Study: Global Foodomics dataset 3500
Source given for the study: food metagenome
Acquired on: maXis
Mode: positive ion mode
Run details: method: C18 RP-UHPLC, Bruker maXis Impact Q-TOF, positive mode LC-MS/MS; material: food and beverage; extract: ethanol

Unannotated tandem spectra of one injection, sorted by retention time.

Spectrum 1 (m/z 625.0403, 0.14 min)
Dominant (above 50% of base peak): m/z 622.0289
Minor (5-20%): m/z 540.0054 / 623.0317
Trace (below 5%): m/z 393.9710 / 455.9882 / 475.9936 / 477.9895 / 558.0170

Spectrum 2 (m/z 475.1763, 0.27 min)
Dominant (above 50% of base peak): m/z 130.0852 / 133.0597
Minor (5-20%): m/z 87.0547 / 116.0332 / 131.0888 / 134.0437 / 134.0619
Trace (below 5%): m/z 74.0229 / 84.0802 / 88.0386 / 132.0993

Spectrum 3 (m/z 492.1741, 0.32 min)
Dominant (above 50% of base peak): m/z 133.0306 / 150.0572
Major (20-50%): m/z 104.0520
Minor (5-20%): m/z 102.0536 / 151.0607 / 152.0558
Trace (below 5%): m/z 113.0344 / 130.0484 / 130.0847 / 134.0322 / 135.0283 / 136.0628 / 147.0753

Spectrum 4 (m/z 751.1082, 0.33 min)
Dominant (above 50% of base peak): m/z 130.0853 / 622.0286
Minor (5-20%): m/z 84.0802 / 131.0884 / 623.0300
Trace (below 5%): m/z 540.0065

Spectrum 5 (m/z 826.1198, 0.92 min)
Dominant (above 50% of base peak): m/z 622.0287
Major (20-50%): m/z 188.0696 / 623.0329
Minor (5-20%): m/z 205.0963
Trace (below 5%): m/z 146.0591 / 189.0728 / 624.0312

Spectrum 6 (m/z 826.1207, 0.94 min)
Dominant (above 50% of base peak): m/z 622.0291
Major (20-50%): m/z 188.0692
Minor (5-20%): m/z 205.0959 / 623.0330
Trace (below 5%): m/z 146.0597 / 189.0728

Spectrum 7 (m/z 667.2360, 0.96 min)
Dominant (above 50% of base peak): m/z 188.0697
Major (20-50%): m/z 205.0963
Minor (5-20%): m/z 146.0585 / 189.0716 / 622.0294
Trace (below 5%): m/z 144.0801 / 159.0925 / 206.0964

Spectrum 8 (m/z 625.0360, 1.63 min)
Dominant (above 50% of base peak): m/z 622.0288
Minor (5-20%): m/z 540.0057 / 623.0319
Trace (below 5%): m/z 393.9693 / 455.9875 / 475.9940 / 477.9893 / 558.0168

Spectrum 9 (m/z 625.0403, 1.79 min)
Dominant (above 50% of base peak): m/z 622.0289
Minor (5-20%): m/z 540.0059 / 623.0317
Trace (below 5%): m/z 393.9701 / 455.9878 / 475.9931 / 477.9896 / 558.0165

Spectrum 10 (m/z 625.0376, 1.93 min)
Dominant (above 50% of base peak): m/z 622.0285
Minor (5-20%): m/z 540.0054 / 623.0316
Trace (below 5%): m/z 393.9704 / 455.9875 / 475.9943 / 477.9889 / 558.0168

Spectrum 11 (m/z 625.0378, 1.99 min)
Dominant (above 50% of base peak): m/z 622.0286
Minor (5-20%): m/z 540.0056 / 623.0308
Trace (below 5%): m/z 393.9702 / 455.9869 / 475.9937 / 477.9890 / 558.0164

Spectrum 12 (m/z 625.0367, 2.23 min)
Dominant (above 50% of base peak): m/z 622.0289
Minor (5-20%): m/z 540.0065 / 623.0320
Trace (below 5%): m/z 393.9703 / 413.9763 / 455.9872 / 475.9937 / 477.9899 / 558.0177

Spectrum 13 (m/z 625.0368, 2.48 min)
Dominant (above 50% of base peak): m/z 622.0288
Minor (5-20%): m/z 540.0056 / 623.0317
Trace (below 5%): m/z 393.9704 / 455.9869 / 475.9938 / 477.9884 / 558.0170

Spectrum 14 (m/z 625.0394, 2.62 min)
Dominant (above 50% of base peak): m/z 622.0286
Minor (5-20%): m/z 540.0060 / 623.0319
Trace (below 5%): m/z 393.9702 / 455.9871 / 475.9929 / 477.9900 / 558.0165

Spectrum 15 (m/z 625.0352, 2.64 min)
Dominant (above 50% of base peak): m/z 622.0287
Minor (5-20%): m/z 540.0058 / 623.0316
Trace (below 5%): m/z 393.9698 / 455.9870 / 475.9932 / 477.9891 / 558.0162

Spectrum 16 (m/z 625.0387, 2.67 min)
Dominant (above 50% of base peak): m/z 622.0286
Minor (5-20%): m/z 540.0060 / 623.0316
Trace (below 5%): m/z 393.9702 / 455.9868 / 475.9933 / 477.9883 / 558.0159

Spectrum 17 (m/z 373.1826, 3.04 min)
Dominant (above 50% of base peak): m/z 177.0534 / 373.1834
Major (20-50%): m/z 145.0274
Minor (5-20%): m/z 86.0975 / 93.0715 / 117.0331 / 178.0550 / 256.1490
Trace (below 5%): m/z 167.0917

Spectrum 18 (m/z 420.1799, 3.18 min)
Dominant (above 50% of base peak): m/z 158.0255 / 176.0365 / 273.1263
Major (20-50%): m/z 159.0826
Minor (5-20%): m/z 84.0440 / 98.0950 / 116.0151 / 156.0850 / 157.0676 / 159.0283 / 170.1138 / 193.0627 / 230.0831 / 241.0648 / 274.1286 / 276.1268
Trace (below 5%): m/z 83.0851 / 126.0539 / 130.0476 / 130.9996 / 177.0401 / 215.0469

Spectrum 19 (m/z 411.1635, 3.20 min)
Dominant (above 50% of base peak): m/z 409.1818 / 411.1597
Minor (5-20%): m/z 120.0797
Trace (below 5%): m/z 85.0614 / 136.0759 / 139.0087 / 146.0562 / 203.0456 / 249.1053

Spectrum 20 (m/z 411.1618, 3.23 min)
Dominant (above 50% of base peak): m/z 409.1854 / 411.1612
Minor (5-20%): m/z 120.0799 / 136.0748 / 140.0657 / 191.0827 / 203.0460 / 229.1190
Trace (below 5%): m/z 147.1133 / 175.1100 / 233.1657

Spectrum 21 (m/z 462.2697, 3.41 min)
Dominant (above 50% of base peak): m/z 173.1286 / 274.1273
Major (20-50%): m/z 112.0754 / 170.0563 / 174.1320 / 275.0758 / 292.1372 / 331.1747

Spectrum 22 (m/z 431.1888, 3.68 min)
Dominant (above 50% of base peak): m/z 431.1891
Minor (5-20%): m/z 269.1372 / 269.1748
Trace (below 5%): m/z 130.0927 / 159.0252 / 209.0764

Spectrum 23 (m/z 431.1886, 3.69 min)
Dominant (above 50% of base peak): m/z 431.1898
Minor (5-20%): m/z 123.0402 / 201.1219 / 269.1670 / 429.2168
Trace (below 5%): m/z 81.0687 / 127.0379 / 140.0765

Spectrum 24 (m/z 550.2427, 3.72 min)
Dominant (above 50% of base peak): m/z 193.0634
Major (20-50%): m/z 158.0265 / 175.0518 / 176.0369 / 211.1314 / 322.1057
Minor (5-20%): m/z 90.0526 / 141.0174 / 157.1008 / 159.0746 / 191.0475 / 193.1214 / 194.0662 / 209.1534 / 212.1363 / 233.0590 / 259.0751
Trace (below 5%): m/z 76.0205 / 130.0488 / 133.1001 / 175.1478 / 304.0927

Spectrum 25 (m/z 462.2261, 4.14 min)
Dominant (above 50% of base peak): m/z 158.0259
Major (20-50%): m/z 176.0370
Minor (5-20%): m/z 81.0678 / 121.1014 / 129.0665 / 130.0471 / 141.0653 / 153.0723 / 155.0871 / 159.0276 / 160.0235 / 173.0987 / 175.1462 / 177.0408 / 199.1136 / 211.0625 / 216.1395 / 249.1004 / 313.1561 / 316.1562 / 333.1928 / 460.2244

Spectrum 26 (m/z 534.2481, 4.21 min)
Dominant (above 50% of base peak): m/z 158.0262 / 176.0364 / 287.0537 / 387.1940
Major (20-50%): m/z 193.0635 / 270.1518 / 388.1968
Minor (5-20%): m/z 90.0547 / 116.0141 / 160.0210 / 161.1314 / 212.1640 / 215.0597 / 273.1533 / 283.1100 / 284.1833 / 288.0522 / 288.1601 / 389.1869 / 390.1925 / 407.2217 / 445.1982

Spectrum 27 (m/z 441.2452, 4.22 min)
Dominant (above 50% of base peak): m/z 441.2439
Minor (5-20%): m/z 120.0795 / 123.0403 / 181.0810 / 195.0988 / 211.0617 / 223.0972 / 229.0741 / 237.1109 / 247.0843 / 253.1400 / 267.1185 / 268.1246 / 269.1030 / 287.1157 / 289.0516 / 347.1703 / 439.2303
Trace (below 5%): m/z 153.0173 / 193.0841 / 276.1768 / 295.1524

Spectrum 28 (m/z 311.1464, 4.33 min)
Dominant (above 50% of base peak): m/z 156.0756
Major (20-50%): m/z 108.0438 / 156.0099
Minor (5-20%): m/z 92.0486 / 154.0599 / 155.0671 / 157.0788 / 173.0554 / 218.0233 / 245.1028
Trace (below 5%): m/z 105.0692 / 126.0678 / 127.0487 / 141.0524 / 157.0129 / 158.0086 / 174.0607 / 230.0795 / 309.1665

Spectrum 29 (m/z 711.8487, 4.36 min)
Dominant (above 50% of base peak): m/z 480.1702
Major (20-50%): m/z 436.1813 / 481.1776
Minor (5-20%): m/z 85.0276 / 129.0522 / 141.0173 / 159.0273 / 274.1285 / 275.1968 / 311.0815 / 318.1190 / 333.0621 / 349.2350 / 363.6922 / 367.1776 / 367.2088 / 367.2457 / 401.1763 / 403.1900 / 451.7587 / 461.2765 / 498.1811

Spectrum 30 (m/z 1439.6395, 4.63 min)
Dominant (above 50% of base peak): m/z 273.0593 / 423.3604 / 479.1019 / 497.1158
Major (20-50%): m/z 127.0377 / 213.0385 / 231.0486 / 249.0596 / 405.3506 / 424.3652 / 441.3735 / 461.0945
Minor (5-20%): m/z 145.0490 / 189.0359 / 217.1933 / 257.2244 / 406.3553 / 442.3756 / 443.0834 / 581.3840 / 599.3986 / 617.4055
